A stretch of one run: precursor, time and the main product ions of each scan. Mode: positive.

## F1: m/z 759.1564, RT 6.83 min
x <- c(185.0772, 184.0735, 125.0000)
relInt <- c(128, 999, 26)

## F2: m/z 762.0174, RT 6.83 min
x <- c(759.1409, 185.0763, 184.0731, 125.0002, 86.0978)
relInt <- c(53, 323, 999, 63, 32)

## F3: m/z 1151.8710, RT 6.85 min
x <- c(1151.8690, 784.5985, 784.5753, 783.6292, 783.5705, 782.5679, 762.5928, 761.5861, 760.5822, 759.5714, 723.4915, 184.0723)
relInt <- c(357, 32, 49, 45, 416, 730, 55, 481, 999, 28, 47, 94)

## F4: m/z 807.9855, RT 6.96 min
x <- c(788.6076, 787.6049, 786.6018, 185.0753, 184.0732)
relInt <- c(287, 999, 831, 48, 428)

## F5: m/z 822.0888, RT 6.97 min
x <- c(822.0886, 814.6159, 813.6011, 812.6079, 812.5914, 811.6048, 810.5984, 808.5988, 789.6192, 789.5869, 788.6351, 788.6043, 787.6161, 787.5908, 786.5992, 774.5197, 774.5077, 773.5074, 773.4824, 750.5364, 650.5209, 649.5432, 649.5140, 628.5460, 186.0751, 185.0755, 184.0728, 124.9971)
relInt <- c(138, 52, 63, 120, 25, 602, 629, 45, 56, 36, 39, 235, 112, 125, 147, 63, 31, 53, 32, 23, 59, 28, 106, 25, 36, 134, 999, 33)

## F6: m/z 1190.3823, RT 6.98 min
x <- c(1190.3809, 834.6002, 833.5798, 832.5821, 811.6086, 810.6004, 809.5858, 808.5820, 788.6096, 787.6027, 786.6008, 784.5894, 783.5667, 782.5759, 775.5939, 774.6024, 771.6098, 761.5900, 760.5867, 749.5146, 184.0725)
relInt <- c(286, 46, 25, 26, 98, 512, 144, 808, 53, 225, 999, 60, 25, 41, 28, 83, 33, 53, 217, 50, 160)

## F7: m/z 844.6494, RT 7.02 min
x <- c(844.6522, 786.6003, 184.0730)
relInt <- c(160, 999, 111)

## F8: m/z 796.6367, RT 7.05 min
x <- c(794.0563, 789.6078, 788.6054, 787.6040, 786.6005, 655.5569, 627.5339, 186.0773, 185.0761, 184.0733)
relInt <- c(23, 273, 750, 816, 354, 93, 31, 25, 70, 999)

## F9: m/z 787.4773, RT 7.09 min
x <- c(785.0735, 525.3712, 185.0759, 184.0728, 124.9999, 86.0977)
relInt <- c(144, 29, 398, 999, 59, 27)

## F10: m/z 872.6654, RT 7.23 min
x <- c(872.6608, 814.6225, 813.6164, 184.0731)
relInt <- c(499, 999, 116, 110)

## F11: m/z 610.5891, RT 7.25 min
x <- c(610.5883, 593.5068, 575.4943, 552.5308, 534.5244, 340.2948, 339.2808, 338.2786, 337.2732, 313.2636, 312.2628, 311.2583, 283.2656, 264.2676, 59.0629)
relInt <- c(999, 38, 222, 11, 36, 6, 19, 26, 15, 19, 33, 16, 7, 12, 175)

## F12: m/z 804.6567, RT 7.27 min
x <- c(804.6567, 746.6046, 253.0916, 184.0734)
relInt <- c(156, 999, 22, 141)

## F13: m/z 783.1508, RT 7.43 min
x <- c(765.6606, 765.6307, 764.6417, 763.6055, 762.6130, 762.5892, 760.5854, 759.5787, 723.5392, 641.5799, 603.5967, 602.5856, 264.2702, 236.2379, 185.0793, 184.0745, 125.0005)
relInt <- c(60, 44, 106, 21, 54, 56, 178, 39, 21, 25, 40, 56, 35, 25, 73, 999, 29)

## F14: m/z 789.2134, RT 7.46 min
x <- c(787.0847, 185.0763, 184.0732, 124.9998)
relInt <- c(30, 112, 999, 31)

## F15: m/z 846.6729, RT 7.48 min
x <- c(846.6661, 788.6159, 184.0733)
relInt <- c(183, 999, 108)

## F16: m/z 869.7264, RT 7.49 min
x <- c(869.7184, 811.6650, 811.5875, 184.0726)
relInt <- c(138, 999, 71, 169)

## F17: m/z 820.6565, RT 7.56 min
x <- c(762.6001, 761.5428, 184.0729)
relInt <- c(999, 34, 212)

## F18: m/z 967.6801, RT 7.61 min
x <- c(967.6775, 773.6539, 184.0729)
relInt <- c(203, 999, 153)

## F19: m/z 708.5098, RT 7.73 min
x <- c(708.5069, 667.2397, 663.4521, 607.3897, 551.3295, 495.2657, 439.1969)
relInt <- c(999, 213, 693, 300, 214, 196, 36)

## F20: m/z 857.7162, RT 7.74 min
x <- c(857.7234, 799.6685, 195.0357, 184.0735)
relInt <- c(128, 999, 287, 172)

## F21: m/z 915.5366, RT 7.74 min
x <- c(915.5435, 857.5021, 855.6163, 818.6473, 721.5084, 619.3723, 253.0903, 195.0359, 59.0620)
relInt <- c(75, 46, 28, 35, 999, 22, 341, 154, 39)

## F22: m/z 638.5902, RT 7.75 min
x <- c(621.5361, 603.5260, 602.5226, 341.2961, 340.2924, 339.2845, 338.2773, 337.2743)
relInt <- c(238, 999, 26, 185, 324, 327, 274, 133)

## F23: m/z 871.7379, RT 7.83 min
x <- c(871.7343, 813.6844, 184.0737)
relInt <- c(136, 999, 159)

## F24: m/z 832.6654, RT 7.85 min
x <- c(832.6551, 774.6376, 773.5101, 691.5960, 670.6362, 649.5206, 630.6275, 612.5954, 184.0725)
relInt <- c(806, 999, 53, 23, 27, 40, 23, 22, 151)

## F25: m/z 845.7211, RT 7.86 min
x <- c(845.7192, 787.6680, 184.0733)
relInt <- c(141, 999, 170)

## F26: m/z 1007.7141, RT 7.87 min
x <- c(1007.7115, 813.6841, 184.0731)
relInt <- c(189, 999, 122)

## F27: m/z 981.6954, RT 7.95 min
x <- c(981.6970, 787.6693, 184.0733)
relInt <- c(206, 999, 133)

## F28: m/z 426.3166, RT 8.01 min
x <- c(426.3195, 417.3282, 417.3085, 409.2792, 391.3489, 366.0356, 264.2671, 262.2577, 217.1462, 184.0779, 162.9466, 101.0605, 59.0548)
relInt <- c(999, 74, 25, 425, 62, 48, 10, 20, 14, 76, 115, 108, 14)

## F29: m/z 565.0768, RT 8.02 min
x <- c(371.0556, 353.0381, 329.0068, 310.9990, 268.9464, 237.0853, 195.0367)
relInt <- c(999, 56, 132, 46, 34, 24, 212)

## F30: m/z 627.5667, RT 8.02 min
x <- c(627.5576, 609.5901, 522.4901, 522.4561, 494.4255, 372.0954, 354.2726, 339.3122, 339.2927, 328.2599, 327.2520, 313.2961, 313.2740, 313.2610, 60.0530, 59.0615)
relInt <- c(999, 187, 69, 52, 134, 58, 57, 42, 54, 55, 14, 53, 140, 27, 12, 187)

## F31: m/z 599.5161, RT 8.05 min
x <- c(599.5145, 582.4944, 582.4416, 581.5853, 581.5257, 564.5261, 564.4974, 435.0013, 326.2781, 325.2728, 314.2887, 313.2724, 217.0157, 195.0366, 59.0626)
relInt <- c(999, 26, 6, 13, 19, 131, 38, 28, 19, 39, 24, 77, 32, 37, 281)

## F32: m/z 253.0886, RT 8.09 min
x <- c(253.0910, 195.0368, 152.9884, 134.9781, 116.9678, 114.9528, 59.0633)
relInt <- c(89, 999, 29, 60, 653, 30, 421)

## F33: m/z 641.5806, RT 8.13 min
x <- c(641.5806, 624.5630, 606.5432, 605.5540, 604.5392, 342.2982, 341.2942, 340.2937, 339.2899)
relInt <- c(360, 93, 999, 22, 60, 165, 297, 306, 93)

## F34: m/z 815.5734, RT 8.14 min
x <- c(815.5741, 797.6728, 195.0359, 186.0772, 185.0760, 184.0733, 116.9675)
relInt <- c(213, 51, 855, 50, 140, 999, 48)

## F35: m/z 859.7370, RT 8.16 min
x <- c(859.7343, 801.6838, 184.0731)
relInt <- c(142, 999, 172)

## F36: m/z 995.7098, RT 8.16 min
x <- c(995.7159, 801.6848, 184.0735)
relInt <- c(186, 999, 119)

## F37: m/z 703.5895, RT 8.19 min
x <- c(685.5358, 184.0734, 125.0019, 59.0647)
relInt <- c(24, 999, 59, 147)

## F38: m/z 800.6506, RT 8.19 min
x <- c(800.6624, 782.6721, 781.6905, 742.5677, 741.4698, 638.6216, 620.6172, 619.6168, 618.6143, 602.6139, 601.6105, 282.2720, 266.2732, 265.2702, 264.2711, 253.2730, 252.2634, 251.2582, 250.2584, 185.0744, 184.0728)
relInt <- c(999, 428, 14, 11, 10, 15, 111, 42, 13, 41, 10, 11, 11, 46, 44, 9, 9, 11, 9, 12, 139)

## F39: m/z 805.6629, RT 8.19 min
x <- c(801.6971, 801.6854, 801.6578, 787.6803, 787.6398, 786.6558, 786.5786, 784.5869, 764.6000, 750.5713, 746.4747, 745.4744, 643.5310, 622.5330, 622.4996, 622.4669, 600.5012, 283.2607, 188.0873, 187.0771, 186.0779, 185.0758, 184.0743, 127.0003, 59.0658, 59.0611)
relInt <- c(137, 123, 82, 81, 203, 81, 108, 81, 53, 159, 343, 211, 901, 96, 72, 72, 47, 49, 79, 86, 340, 432, 999, 65, 112, 123)

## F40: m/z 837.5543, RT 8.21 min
x <- c(837.5604, 834.9993, 824.6863, 778.6044, 777.5977, 654.6110, 653.6029, 643.5278, 217.0180, 184.0731)
relInt <- c(410, 22, 22, 274, 23, 132, 30, 999, 207, 65)

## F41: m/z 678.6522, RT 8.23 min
x <- c(678.6552, 661.5483, 643.6551, 643.5334, 643.4618, 602.5917, 580.5491, 580.5253, 573.4855, 413.3203, 407.3105, 381.2914, 379.2885, 333.2845, 280.2664, 262.2545, 184.0750, 130.1227, 59.0635)
relInt <- c(999, 8, 31, 15, 8, 15, 7, 7, 42, 6, 21, 9, 32, 8, 8, 14, 6, 9, 108)

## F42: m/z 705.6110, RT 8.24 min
x <- c(705.6115, 703.3419, 688.5517, 687.5836, 687.4882, 629.6178, 629.5976, 262.2611, 195.0355, 184.0738, 59.0628)
relInt <- c(999, 29, 22, 60, 22, 89, 21, 15, 67, 87, 330)

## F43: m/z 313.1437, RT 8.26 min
x <- c(313.1477, 296.2058, 268.2756, 239.0681, 208.8966, 205.0863, 194.9189, 150.8422, 149.0219, 119.0903, 91.0548, 88.0787, 65.0413)
relInt <- c(315, 289, 91, 49, 34, 351, 33, 29, 999, 41, 899, 22, 51)

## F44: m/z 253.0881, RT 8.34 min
x <- c(253.0883, 195.0366, 134.9792, 116.9682, 114.9532, 59.0630)
relInt <- c(115, 999, 61, 633, 20, 436)

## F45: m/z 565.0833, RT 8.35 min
x <- c(371.0561, 353.0389, 329.0079, 310.9956, 294.9985, 268.9515, 195.0359, 116.9685)
relInt <- c(999, 22, 115, 48, 55, 40, 293, 20)

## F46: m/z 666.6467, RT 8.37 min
x <- c(666.6465, 649.5567, 649.5384, 649.3023, 648.6834, 648.6267, 648.5845, 631.5629, 631.4315, 630.6175, 630.5901, 590.5867, 547.4893, 524.9809, 369.3564, 369.3335, 368.3281, 367.3171, 342.3113, 341.3083, 337.2763, 311.2937, 300.2939, 282.2725, 264.2743, 263.2552, 262.2509, 59.0628)
relInt <- c(999, 37, 5, 7, 8, 182, 12, 123, 11, 50, 5, 20, 8, 10, 26, 10, 10, 19, 12, 8, 30, 55, 17, 20, 10, 10, 13, 84)

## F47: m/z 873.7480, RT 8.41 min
x <- c(873.7528, 815.7012, 184.0732)
relInt <- c(144, 999, 148)

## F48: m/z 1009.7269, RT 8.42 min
x <- c(1009.7265, 815.7017, 184.0734)
relInt <- c(231, 999, 117)

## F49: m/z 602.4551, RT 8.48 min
x <- c(602.4518, 585.5396, 585.4451, 567.5350, 408.3310, 369.3529, 229.1960, 217.1352, 147.1236, 147.1176, 133.1026)
relInt <- c(39, 69, 77, 45, 26, 999, 29, 28, 39, 46, 22)

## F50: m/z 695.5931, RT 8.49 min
x <- c(695.5917, 670.6315, 654.3177, 653.2932, 650.6429, 635.4754, 632.6320, 632.6036, 580.5358, 579.5302, 265.2716, 264.2662, 59.0627)
relInt <- c(420, 38, 347, 131, 102, 28, 119, 28, 999, 62, 42, 40, 110)

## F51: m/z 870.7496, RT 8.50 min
x <- c(870.7501, 840.6889, 839.6723, 838.6809, 812.6847, 812.6720, 812.6491, 812.6135, 811.6548, 811.5858, 811.5717, 810.6961, 810.6760, 794.6985, 794.6763, 708.7090, 676.6263, 676.6102, 676.5973, 632.6307, 221.0805, 195.0327, 184.0713, 59.0614)
relInt <- c(519, 102, 204, 229, 75, 25, 390, 999, 25, 113, 113, 50, 150, 62, 149, 23, 46, 103, 23, 265, 26, 74, 210, 20)

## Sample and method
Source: Homo sapiens
Study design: Serum from breast cancer patients was profiled by untargeted metabolomics and lipidomics before and after 3 months of aromatase inhibitor therapy. Half of the patients stopped treatment within 6 months because of arthralgia; the other half stayed on therapy for at least 24 months without significant arthralgia. The aim is to find the effects of therapy and profile changes linked to symptoms.
Time: baseline
Clinical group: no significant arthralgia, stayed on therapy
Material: serum
Treatment: before aromatase inhibitor therapy
Method: positive mode
Dataset: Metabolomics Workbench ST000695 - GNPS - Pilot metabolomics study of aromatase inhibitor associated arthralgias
